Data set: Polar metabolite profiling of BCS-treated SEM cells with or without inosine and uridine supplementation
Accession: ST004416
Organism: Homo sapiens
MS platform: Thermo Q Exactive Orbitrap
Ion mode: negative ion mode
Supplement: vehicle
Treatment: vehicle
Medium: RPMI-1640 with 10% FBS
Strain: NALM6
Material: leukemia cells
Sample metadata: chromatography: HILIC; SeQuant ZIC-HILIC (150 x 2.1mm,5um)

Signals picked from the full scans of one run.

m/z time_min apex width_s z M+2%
282.280 0.10 3.2e4 5 - -
101.036 0.12 3.4e4 55 - -
89.024 0.14 5.0e5 18 - -
219.176 0.14 3.9e5 15 - -
200.987 0.16 2.8e4 31 - -
249.977 0.18 4.3e4 14 - -
139.011 0.18 3.2e4 13 - -
130.042 0.18 3.2e4 7 - -
159.068 0.18 2.8e4 28 - -
77.970 0.18 2.5e4 7 - -
138.021 0.20 9.1e5 13 - -
295.207 0.20 3.6e4 7 - -
149.098 0.20 3.4e4 7 - -
348.870 0.20 3.1e4 5 - -
167.000 0.20 2.5e4 8 - -
163.114 0.22 5.1e5 14 - -
106.042 0.22 4.3e5 5 - -
269.101 0.22 3.8e4 18 - -
346.872 0.22 3.2e4 15 - -
167.059 0.22 2.6e4 28 - -
114.937 0.24 2.9e4 6 - -
125.901 0.26 3.7e4 8 - -
187.062 0.26 2.6e4 13 - -
299.259 0.26 2.4e4 25 - -
145.088 0.26 2.3e4 17 - -
199.992 0.28 3.2e4 31 - -
229.959 0.28 3.0e4 81 - -
94.977 0.28 2.8e4 33 - -
113.062 0.28 2.8e4 39 - -
194.941 0.28 2.6e4 11 - -
297.883 0.28 2.6e4 17 - -
94.996 0.32 2.6e4 7 - -
197.997 0.32 2.4e4 30 - -
135.058 0.34 2.9e4 10 - -
149.037 0.34 2.6e4 25 - -
127.053 0.34 2.4e4 44 - -
125.901 0.36 4.3e4 15 - -
155.011 0.38 3.5e4 43 - -
145.042 0.38 2.4e4 6 - -
164.985 0.38 2.4e4 10 - -
138.021 0.40 8.4e5 8 - -
183.103 0.40 2.9e4 12 - -
105.047 0.40 2.9e4 14 - -
83.025 0.42 1.6e5 11 - -
396.970 0.42 8.1e4 36 - -
139.011 0.42 4.3e4 21 - -
82.041 0.42 4.0e4 10 - -
172.026 0.42 2.6e4 36 - -
238.109 0.42 2.5e4 27 - -
123.030 0.42 2.4e4 17 - -
112.989 0.44 1.3e5 12 - -
130.042 0.44 2.6e4 11 - -
133.042 0.46 2.5e4 27 - -
500.151 0.46 2.4e4 10 - -
130.052 0.48 2.4e4 33 - -
155.987 0.50 2.8e4 14 - -
118.043 0.50 2.4e4 12 - -
214.072 0.50 2.3e4 18 - -
792.544 0.52 2.8e4 29 - -
169.088 0.52 2.5e4 14 - -
208.986 0.52 2.5e4 52 - -
395.000 0.52 2.4e4 8 - -
201.078 0.54 2.4e4 18 - -
138.021 0.56 7.9e5 8 - -
112.989 0.56 1.1e5 7 - -
199.135 0.56 3.2e4 49 - -
371.974 0.56 2.6e4 11 - -
235.943 0.58 3.0e4 20 - -
119.000 0.60 2.8e4 17 - -
394.938 0.62 3.8e4 14 - -
197.978 0.62 2.4e4 8 - -
341.206 0.66 2.8e4 29 - -
380.906 0.66 2.7e4 60 - -
106.042 0.68 8.7e5 5 - -
107.037 0.68 1.3e5 10 - -
132.058 0.68 1.2e5 8 - -
91.030 0.68 1.1e5 6 - -
163.064 0.68 8.5e4 6 - -
136.053 0.68 8.2e4 6 - -
110.037 0.68 6.1e4 12 - -
97.041 0.68 4.6e4 27 - -
118.043 0.68 4.6e4 23 - -
76.988 0.68 3.7e4 16 - -
152.048 0.68 3.4e4 16 - -
111.047 0.68 2.3e4 14 - -
241.029 0.70 2.4e4 20 - -
138.032 0.72 2.5e4 19 - -
167.000 0.72 2.4e4 20 - -
167.059 0.72 2.4e4 13 - -
77.970 0.72 2.3e4 8 - -
249.150 0.74 2.8e4 31 - -
185.004 0.74 2.3e4 25 - -
130.016 0.76 2.5e4 23 - -
139.977 0.80 2.6e4 54 - -
179.047 0.82 2.3e4 16 - -
112.989 0.84 1.2e5 10 - -
398.959 0.84 3.6e4 66 - -
200.175 0.84 3.2e4 53 - -
139.011 0.86 3.7e4 19 - -
164.000 0.86 3.2e4 67 - -
200.987 0.86 2.9e4 13 - -
141.094 0.86 2.8e4 68 - -
170.083 0.86 2.3e4 19 - -
174.956 0.88 2.9e4 16 - -
94.996 0.88 2.8e4 45 - -
213.150 0.88 2.7e4 39 - -
302.928 0.88 2.5e4 35 - -
155.987 0.88 2.4e4 11 - -
124.005 0.90 4.7e4 14 - -
227.129 0.90 3.1e4 23 - -
215.093 0.90 2.6e4 8 - -
133.042 0.90 2.5e4 11 - -
138.021 0.92 7.9e5 11 - -
270.207 0.92 2.8e4 13 - -
194.941 0.92 2.7e4 30 - -
166.959 0.92 2.4e4 38 - -
79.957 0.92 2.4e4 23 - -
98.949 0.94 6.2e4 31 - -
149.037 0.94 2.6e4 11 - -
243.160 0.94 2.6e4 17 - -
289.029 0.94 2.5e4 14 - -
360.888 0.96 2.7e4 24 - -
170.029 0.96 2.6e4 17 - -
77.970 0.96 2.5e4 36 - -
113.062 0.96 2.4e4 8 - -
106.042 0.98 4.3e5 6 - -
97.041 0.98 3.8e4 13 - -
110.037 0.98 3.6e4 43 - -
202.002 0.98 2.9e4 49 - -
141.022 1.00 4.9e4 36 - -
112.989 1.02 1.3e5 14 - -
100.947 1.02 2.7e4 8 - -
185.004 1.02 2.7e4 23 - -
142.052 1.02 2.5e4 10 - -
143.036 1.02 2.5e4 26 - -
241.145 1.04 3.0e4 53 - -
199.135 1.04 2.9e4 42 - -
309.101 1.04 2.7e4 29 - -
270.135 1.04 2.5e4 7 - -
396.970 1.06 9.7e4 36 - -
210.973 1.06 2.8e4 95 - -
190.017 1.06 2.8e4 61 - -
163.052 1.06 2.6e4 14 - -
126.032 1.06 2.5e4 13 - -
197.997 1.06 2.4e4 56 - -
124.005 1.08 5.3e4 31 - -
283.192 1.08 3.3e4 66 - -
153.993 1.08 2.3e4 26 - -
792.544 1.10 3.0e4 20 - -
168.083 1.10 2.5e4 25 - -
72.009 1.10 2.5e4 23 - -
200.987 1.14 3.1e4 17 - -
133.042 1.16 3.1e4 35 - -
295.137 1.16 3.1e4 43 - -
365.986 1.16 2.4e4 7 - -
132.058 1.18 8.7e4 8 - -
368.317 1.18 3.2e4 33 - -
328.184 1.18 2.9e4 35 - -
353.200 1.18 2.7e4 16 - -
309.153 1.18 2.5e4 55 - -
279.233 1.20 2.9e4 31 - -
192.031 1.20 2.8e4 17 - -
123.030 1.20 2.5e4 7 - -
194.011 1.20 2.5e4 10 - -
794.558 1.20 2.4e4 6 - -
138.021 1.22 8.0e5 12 - -
179.996 1.22 2.6e4 12 - -
108.022 1.24 3.4e4 50 - -
227.185 1.24 3.0e4 29 - -
211.098 1.24 2.7e4 51 - -
722.162 1.24 2.5e4 17 - -
106.042 1.26 5.3e5 6 - -
313.238 1.28 3.0e4 44 - -
430.973 1.28 2.7e4 14 - -
183.104 1.30 2.9e4 7 - -
438.966 1.30 2.9e4 25 - -
167.000 1.30 2.4e4 32 - -
380.977 1.32 3.7e4 93 - -
127.041 1.32 3.1e4 92 - -
276.932 1.32 3.0e4 88 - -
79.957 1.32 2.8e4 18 - -
105.990 1.32 2.5e4 16 - -
215.129 1.32 2.4e4 6 - -
132.058 1.36 1.7e5 6 - -
148.053 1.36 1.5e5 6 - -
122.037 1.36 1.2e5 6 - -
163.064 1.36 1.2e5 6 - -
136.053 1.36 1.1e5 6 - -
121.053 1.36 1.0e5 6 - -
134.037 1.36 9.7e4 5 - -
133.053 1.36 6.5e4 8 - -
118.043 1.36 5.5e4 18 - -
141.022 1.36 5.4e4 11 - -
152.048 1.36 5.1e4 7 - -
187.062 1.36 5.1e4 81 - -
150.069 1.36 4.9e4 11 - -
201.078 1.36 4.5e4 37 - -
139.053 1.36 3.5e4 19 - -
173.083 1.36 3.5e4 67 - -
245.039 1.36 3.2e4 20 - -
